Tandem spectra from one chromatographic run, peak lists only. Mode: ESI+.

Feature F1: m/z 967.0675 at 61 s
922.0069=100.0%
923.0217=35.3%
624.8770=14.6%
460.7120=12.5%
690.2018=10.5%
921.6701=9.7%
645.0268=9.5%
696.8027=9.5%
692.1092=9.2%
473.4016=8.4%
485.3348=8.4%
894.9825=8.4%
745.1575=8.2%
624.9515=7.7%

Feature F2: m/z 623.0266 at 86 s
540.0021=100.0%
506.7479=56.7%
502.7733=51.7%
310.9929=50.0%
112.0480=49.2%
228.9865=46.6%
559.0223=43.3%
455.9843=41.7%
542.0013=41.7%
201.9630=40.8%
335.8618=40.8%
475.9958=40.0%
306.0455=39.2%
466.8294=39.2%

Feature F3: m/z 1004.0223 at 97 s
943.9898=100.0%
84.0846=15.3%
944.9896=13.7%
536.4992=12.6%
351.2505=12.4%
969.5649=12.4%
144.0686=12.2%
671.3812=11.7%
840.7177=11.5%
734.7496=10.8%
944.1104=10.8%
219.0708=10.1%
748.9396=10.1%
820.5638=9.7%

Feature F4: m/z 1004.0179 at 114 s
943.9888=100.0%
944.9882=33.2%
877.1132=12.4%
244.1363=11.9%
946.0279=11.4%
755.2133=10.8%
921.9901=10.1%
495.7466=9.6%
701.1646=9.6%
944.1213=9.4%
495.3705=9.2%
846.6292=9.2%
352.3090=8.9%
155.0520=8.7%

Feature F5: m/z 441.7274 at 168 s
233.0698=100.0%
136.0627=23.9%
244.1583=19.0%
406.1470=15.7%
427.8246=14.7%
343.9978=14.5%
362.7049=14.5%
158.0841=13.9%
86.1145=13.7%
120.0774=13.5%
195.1097=13.5%
209.0956=13.5%
217.0660=13.5%
367.6544=13.5%

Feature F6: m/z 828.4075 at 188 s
488.2000=100.0%
489.2000=40.3%
587.2644=24.6%
828.4064=22.7%
825.9583=18.9%
242.1476=18.3%
471.1696=11.8%
391.1390=11.2%
588.2810=10.7%
277.1231=10.1%
341.1410=9.6%
681.4684=9.2%
811.4064=9.2%
135.0316=8.7%

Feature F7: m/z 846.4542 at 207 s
846.4561=100.0%
634.3010=82.4%
521.2243=43.3%
654.3625=36.7%
442.2315=36.5%
317.1142=32.5%
299.2136=29.1%
511.3582=26.8%
539.3566=24.9%
326.2367=22.6%
163.0687=21.8%
302.1355=21.8%
308.1110=21.8%
398.2020=21.8%

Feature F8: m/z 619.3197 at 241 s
219.1532=100.0%
537.0934=59.5%
417.4573=49.3%
475.2507=48.7%
468.9407=46.6%
215.1403=45.3%
373.1594=44.6%
248.9618=43.2%
333.0482=41.2%
569.2408=41.2%
244.1428=40.6%
263.1074=39.9%
302.0943=39.2%
166.0881=38.5%

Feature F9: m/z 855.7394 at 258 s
217.1198=100.0%
218.1274=17.1%
749.8703=12.1%
197.1363=11.3%
645.2699=10.6%
735.3588=10.6%
114.9599=10.4%
520.3064=10.1%
691.3154=9.6%
158.9626=9.4%
277.2178=9.4%
330.0695=9.4%
399.2423=9.4%
648.7485=9.4%

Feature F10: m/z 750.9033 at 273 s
371.1916=100.0%
644.3643=21.9%
372.2089=20.7%
711.9548=19.7%
581.3340=19.5%
749.3940=19.0%
274.1354=18.3%
525.2695=17.3%
556.2737=17.3%
178.0918=16.9%
415.1376=16.9%
372.2036=16.1%
371.2383=15.4%
556.3393=15.2%

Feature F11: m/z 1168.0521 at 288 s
247.0464=100.0%
943.9839=24.6%
248.0512=19.5%
249.0589=12.1%
825.9189=10.4%
162.1334=10.0%
270.7034=9.3%
552.8934=8.3%
662.0398=8.0%
737.1003=7.7%
307.1558=7.3%
831.0510=7.2%
978.2056=7.2%
725.2273=6.9%

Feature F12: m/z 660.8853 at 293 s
300.1714=100.0%
272.1786=56.4%
141.1021=43.6%
413.2573=39.7%
301.1744=32.9%
273.1845=21.3%
296.1931=19.0%
522.3002=15.2%
159.0879=15.0%
414.2605=14.8%
132.0784=13.7%
527.3290=13.7%
86.0961=13.3%
199.1841=13.1%

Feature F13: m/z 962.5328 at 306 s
962.5321=100.0%
300.1699=83.6%
413.2540=62.7%
550.2872=44.9%
698.3860=41.0%
414.2582=40.4%
798.4600=39.8%
797.4532=38.5%
526.3387=37.6%
488.3045=37.3%
663.3724=36.5%
769.4591=27.8%
498.2924=25.5%
551.2876=25.1%

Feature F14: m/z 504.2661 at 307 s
504.2619=100.0%
251.0236=16.9%
110.9880=16.4%
342.1864=16.2%
325.1764=15.9%
249.0528=15.5%
216.1328=15.0%
347.0684=14.8%
487.2993=14.5%
383.2721=14.1%
315.0727=13.8%
316.9384=13.8%
391.1104=13.8%
369.1653=13.1%

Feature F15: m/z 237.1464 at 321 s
194.0827=100.0%
179.0616=46.1%
193.0754=45.4%
195.0915=35.4%
180.0689=34.0%
135.0894=12.3%
192.0659=12.3%
193.9979=11.8%
198.8536=11.1%
153.0562=10.9%
168.0759=10.9%
128.0470=10.6%
152.0521=10.4%
154.0588=10.4%

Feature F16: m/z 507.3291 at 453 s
507.3287=100.0%
181.1501=12.8%
174.9727=11.4%
307.2223=11.4%
109.1050=11.0%
75.9384=10.4%
171.0639=10.1%
200.1030=9.8%
301.1382=9.8%
392.2788=9.6%
172.9514=9.4%
153.1258=9.3%
336.2483=9.3%
367.3206=9.3%

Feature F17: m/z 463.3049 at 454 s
463.3034=100.0%
136.9324=15.2%
121.0662=14.8%
312.0702=14.8%
228.1842=12.9%
314.2089=12.9%
408.2048=12.9%
194.0921=12.2%
148.0153=11.8%
461.2803=11.8%
129.0679=11.6%
284.0609=11.4%
260.2014=11.2%
278.7325=11.2%

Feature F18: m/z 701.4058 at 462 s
184.0735=100.0%
185.0786=21.5%
701.4078=16.9%
317.7245=14.2%
606.5493=14.2%
322.2385=13.6%
345.2377=13.6%
447.2910=13.6%
184.1130=13.4%
339.2877=13.1%
164.9169=12.9%
190.7996=12.9%
309.1555=12.9%
333.2334=12.9%

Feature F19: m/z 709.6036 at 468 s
366.2964=100.0%
367.3022=34.4%
345.1968=24.1%
707.4958=22.0%
212.2055=19.9%
185.0824=17.8%
295.1964=16.2%
363.1136=15.7%
390.2943=15.5%
231.2086=15.2%
350.2660=15.2%
237.1217=14.8%
321.2418=14.8%
65.0465=14.5%

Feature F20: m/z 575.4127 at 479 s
575.4190=100.0%
321.2345=27.6%
291.2348=27.4%
213.1157=13.9%
209.0782=12.9%
351.1796=12.9%
301.1401=12.3%
183.1001=11.9%
319.2176=11.9%
125.0016=11.7%
142.8994=11.7%
241.1052=11.7%
292.2293=11.7%
135.0154=11.3%

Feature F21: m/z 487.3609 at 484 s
487.3587=100.0%
195.1319=11.4%
312.2633=11.1%
123.1198=10.1%
319.1149=10.1%
445.2796=10.1%
256.3010=9.9%
230.2457=9.8%
279.1640=9.8%
255.1154=9.6%
129.0724=9.1%
239.1987=8.9%
221.1854=8.8%
363.0268=8.8%

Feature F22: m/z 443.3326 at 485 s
443.3327=100.0%
95.0839=19.6%
248.0375=12.6%
132.0798=11.0%
100.0909=10.4%
357.2253=10.3%
303.2425=10.1%
137.1325=9.9%
256.9443=9.8%
205.0426=9.6%
350.1637=9.5%
233.1504=9.0%
324.0555=8.8%
218.0453=8.5%

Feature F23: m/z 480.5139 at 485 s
480.5132=100.0%
433.2814=24.7%
133.0871=24.4%
229.0709=21.9%
284.2954=19.9%
308.3268=17.9%
293.1410=15.8%
137.1302=15.4%
102.0915=15.2%
201.9885=15.2%
349.2010=15.2%
391.3974=14.9%
177.1169=14.5%
232.0620=14.5%

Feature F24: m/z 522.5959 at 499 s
522.5968=100.0%
520.3652=18.4%
264.2657=15.1%
200.9248=12.9%
261.2251=12.5%
231.9468=10.8%
151.0976=10.5%
215.2307=10.3%
221.1351=10.3%
449.1004=10.3%
520.4313=10.1%
148.0854=9.8%
207.2086=9.8%
226.0871=9.8%

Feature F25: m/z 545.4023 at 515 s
545.4053=100.0%
180.9094=17.0%
166.1010=15.6%
253.1160=15.0%
143.0778=14.2%
184.0726=12.9%
264.2701=12.9%
361.2755=12.7%
237.1465=12.3%
366.2152=12.3%
249.1596=11.9%
327.1293=11.9%
139.1089=11.3%
228.0101=10.9%

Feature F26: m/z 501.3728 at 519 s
501.3731=100.0%
204.0701=17.3%
165.1089=13.8%
200.8627=13.8%
195.1026=12.8%
375.2279=12.8%
231.1219=11.8%
498.3971=11.8%
202.0417=11.3%
362.3111=11.1%
294.3126=10.7%
480.3819=10.5%
484.7791=10.5%
161.1024=10.3%

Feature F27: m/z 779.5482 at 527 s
779.5466=100.0%
184.0740=66.2%
721.4708=22.1%
124.9995=15.9%
146.9797=15.9%
661.6108=13.8%
591.5386=13.6%
321.2668=12.9%
600.3923=11.6%
189.1585=11.4%
776.5998=11.2%
141.0191=11.0%
314.2405=10.7%
529.2725=10.7%

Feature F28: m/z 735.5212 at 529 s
184.0738=100.0%
735.5215=66.5%
185.0759=8.1%
124.9994=7.1%
313.2721=6.7%
591.5336=6.0%
592.5356=5.5%
184.1114=4.8%
98.9928=4.7%
267.1244=4.6%
186.0794=4.5%
319.3101=4.5%
422.2878=4.5%
732.5964=4.5%

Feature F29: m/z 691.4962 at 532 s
691.4968=100.0%
184.0750=16.3%
185.0852=5.6%
689.4696=5.4%
687.7034=5.0%
350.2826=4.9%
375.2951=4.7%
124.9994=4.7%
147.0808=4.7%
337.0688=4.6%
629.1732=4.5%
117.0924=4.4%
347.1794=4.4%
92.0784=4.3%

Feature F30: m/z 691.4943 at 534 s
691.4933=100.0%
184.0753=37.4%
321.2310=9.5%
360.0446=9.4%
267.2641=9.1%
278.0193=9.1%
301.0517=8.9%
363.2798=8.9%
377.3295=8.9%
406.2911=8.9%
64.0214=8.7%
434.2955=8.7%
443.1135=8.7%
422.3083=8.5%

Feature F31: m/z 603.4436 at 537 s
603.4470=100.0%
319.2747=20.1%
318.1746=11.9%
231.1061=11.5%
133.1098=11.4%
293.1576=11.2%
496.9252=10.8%
443.0551=10.5%
293.1629=10.1%
163.1120=10.0%
251.1275=9.5%
110.0226=9.4%
288.2438=9.4%
290.0961=9.4%

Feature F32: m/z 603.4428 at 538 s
603.4403=100.0%
321.2340=15.4%
336.3719=11.7%
280.0280=11.1%
127.1084=10.0%
409.2613=10.0%
429.1204=10.0%
335.1736=9.7%
147.0085=9.4%
123.0513=9.3%
531.0479=9.1%
251.1022=9.0%
136.0869=8.7%
333.2741=8.7%

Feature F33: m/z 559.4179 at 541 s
559.4172=100.0%
347.3202=14.0%
331.2695=13.8%
96.9401=13.4%
165.0752=13.0%
301.1331=12.8%
228.2082=12.6%
133.0822=11.8%
251.2315=11.8%
234.1773=11.6%
543.3722=11.6%
260.1564=11.4%
349.2269=11.4%
520.3381=11.4%

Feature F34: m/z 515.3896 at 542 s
515.3906=100.0%
203.1116=9.7%
376.3109=9.7%
257.2470=9.5%
144.1163=9.4%
247.1679=9.4%
415.2509=9.4%
513.4643=9.4%
176.0603=9.2%
322.2865=9.1%
271.0929=8.9%
244.1645=8.2%
264.2655=8.2%
391.3068=8.2%

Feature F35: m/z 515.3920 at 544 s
515.3885=100.0%
257.2433=26.6%
239.2373=15.5%
268.8036=12.4%
395.1580=11.3%
512.5660=11.1%
513.3218=9.9%
249.1313=9.8%
305.2500=9.8%
321.2348=9.6%
323.1615=9.6%
387.3652=9.6%
394.1708=9.4%
289.1440=9.3%

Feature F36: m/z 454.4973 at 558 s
454.4971=100.0%
254.2805=29.3%
452.5134=27.5%
226.2586=27.0%
83.0852=21.6%
111.0781=17.5%
452.1008=17.2%
173.1658=16.7%
267.1799=16.5%
101.0757=16.2%
141.1561=15.9%
287.0942=15.7%
436.2575=15.7%
161.1303=15.4%

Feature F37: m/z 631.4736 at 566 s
631.4732=100.0%
121.1033=16.0%
351.2468=14.5%
335.2684=12.4%
273.1324=11.2%
353.2689=11.2%
217.0513=10.7%
610.3643=10.2%
564.3522=9.9%
578.2681=9.9%
584.5277=9.9%
470.3623=9.6%
245.8976=9.4%
184.0791=9.2%

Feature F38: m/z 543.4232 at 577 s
543.4213=100.0%
249.1782=16.0%
191.0329=13.3%
215.1840=13.1%
143.9803=11.9%
301.2483=11.6%
172.1131=11.4%
273.2670=11.4%
482.3008=11.4%
344.3037=11.2%
187.1869=11.0%
203.1143=11.0%
105.0667=10.8%
227.2032=10.8%

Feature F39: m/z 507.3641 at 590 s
507.3670=100.0%
282.3166=97.8%
284.2953=94.6%
85.0278=81.5%
496.3580=79.3%
161.1403=73.9%
115.0515=70.7%
268.3332=70.7%
116.0515=66.3%
255.0772=66.3%
256.2596=66.3%
149.1274=63.0%
242.2843=63.0%
505.3592=63.0%

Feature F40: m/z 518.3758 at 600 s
361.1927=100.0%
417.2526=63.0%
305.1305=41.4%
473.3143=32.8%
363.1980=27.0%
270.3124=21.8%
474.3165=19.9%
362.1945=19.0%
516.4030=19.0%
418.2567=18.6%
81.0681=18.0%
147.1265=17.6%
124.0951=17.2%
249.0681=16.9%

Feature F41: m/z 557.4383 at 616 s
557.4392=100.0%
555.4009=19.0%
163.1907=18.3%
111.0424=17.6%
185.1340=16.1%
331.3130=16.1%
540.4802=15.7%
150.1024=15.4%
164.1545=15.2%
119.0884=14.9%
513.4104=14.9%
273.2540=14.0%
221.1056=13.7%
333.2805=13.7%

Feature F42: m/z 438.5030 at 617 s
438.5036=100.0%
132.1049=22.3%
111.0801=19.2%
149.0264=17.6%
137.1255=17.4%
230.1401=16.9%
109.1025=16.3%
345.3596=15.6%
191.1539=14.3%
106.0639=14.0%
419.3969=14.0%
141.0993=13.8%
254.2906=13.8%
135.0824=13.6%

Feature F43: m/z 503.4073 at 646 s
301.1417=100.0%
501.4220=74.0%
501.3785=63.8%
125.0863=59.0%
107.0859=55.1%
215.0909=55.1%
207.2145=52.7%
208.1369=52.7%
143.0066=52.0%
501.3442=51.2%
201.1194=46.5%
385.3415=46.5%
205.0484=44.9%
455.4011=44.9%

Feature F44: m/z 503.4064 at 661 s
124.1121=100.0%
501.3915=79.8%
503.4092=67.0%
120.9641=66.0%
341.0400=63.8%
501.5230=63.8%
159.1180=62.7%
231.1211=62.7%
318.9125=62.7%
371.1616=62.7%
177.1248=61.7%
189.1694=61.7%
207.0913=61.7%
135.1125=60.6%

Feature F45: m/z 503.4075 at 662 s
501.4248=100.0%
109.1029=89.4%
155.0026=85.9%
171.1236=84.7%
317.0550=81.2%
284.2971=80.0%
124.0987=78.9%
132.1048=75.3%
163.1474=75.3%
457.3394=74.1%
347.1644=70.6%
149.1395=69.4%
412.3757=67.1%
199.1143=65.9%

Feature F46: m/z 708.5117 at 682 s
663.4529=100.0%
551.3261=88.6%
607.3906=78.1%
608.3983=57.8%
664.4566=49.3%
552.3322=43.0%
495.2667=38.0%
496.2660=23.0%
665.4506=16.3%
553.3354=13.5%
227.2096=13.0%
609.3878=10.9%
497.2936=10.6%
610.4058=10.6%

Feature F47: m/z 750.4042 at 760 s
709.3771=100.0%
711.3794=56.6%
710.3859=49.0%
712.3718=27.9%
463.2672=11.6%
605.5583=11.6%
236.1311=11.2%
267.2673=11.0%
292.2362=10.6%
392.3139=10.2%
617.5106=9.9%
246.2437=9.2%
151.1562=9.1%
390.0965=9.1%

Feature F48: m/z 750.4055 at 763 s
709.3784=100.0%
711.3843=95.0%
710.3805=62.1%
712.3850=29.7%
683.5133=17.5%
607.5610=15.6%
606.5690=13.7%
465.1816=13.2%
471.3498=13.2%
310.9789=13.0%
149.1006=12.5%
488.0891=11.7%
636.1626=11.7%
748.4825=11.7%

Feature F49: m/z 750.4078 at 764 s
709.3782=100.0%
711.3762=64.7%
710.3774=47.1%
712.3862=37.3%
185.9949=20.6%
711.9566=18.4%
713.4721=17.7%
287.2321=17.2%
345.0603=17.2%
177.1131=14.5%
709.1249=14.2%
248.0781=14.0%
339.3058=13.5%
359.2153=13.5%

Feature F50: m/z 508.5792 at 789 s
508.5852=100.0%
490.5341=21.0%
177.0957=20.6%
220.0782=16.1%
465.3791=15.5%
137.0975=14.8%
124.0855=14.6%
254.2807=14.2%
135.1171=13.7%
214.2520=13.7%
224.2051=13.7%
246.9805=13.3%
186.9940=12.9%
176.0629=12.7%

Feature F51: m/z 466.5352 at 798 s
466.5333=100.0%
184.0732=58.7%
242.2551=15.6%
214.9917=15.2%
153.1153=15.0%
183.0385=14.7%
184.0241=13.8%
226.1017=13.8%
450.2050=13.8%
252.1971=13.6%
386.8060=13.6%
125.0040=13.4%
159.1181=13.4%
167.1042=13.4%

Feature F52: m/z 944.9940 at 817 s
944.9926=100.0%
907.8124=69.7%
812.4973=57.4%
780.9887=56.6%
798.6412=56.6%
259.8868=55.7%
305.9041=55.7%
799.1244=52.5%
616.4385=50.0%
566.4784=46.7%
738.7250=46.7%
916.3489=45.9%
914.0278=44.3%
437.0167=43.5%

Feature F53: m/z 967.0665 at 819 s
922.0070=100.0%
923.0073=71.5%
230.8942=14.7%
854.6583=11.6%
840.8781=10.7%
750.3156=10.6%
827.5700=10.4%
167.9426=9.9%
174.9067=9.9%
800.8785=9.9%
275.9546=8.6%
783.0065=8.6%
248.9270=8.4%
254.8896=8.4%

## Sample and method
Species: Pseudomonas aeruginosa
Acquired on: maXis
Treatment: no bicarbonate (control)
Strain: PACF08
Project: Bicarbonate and Pseudomonas 3D
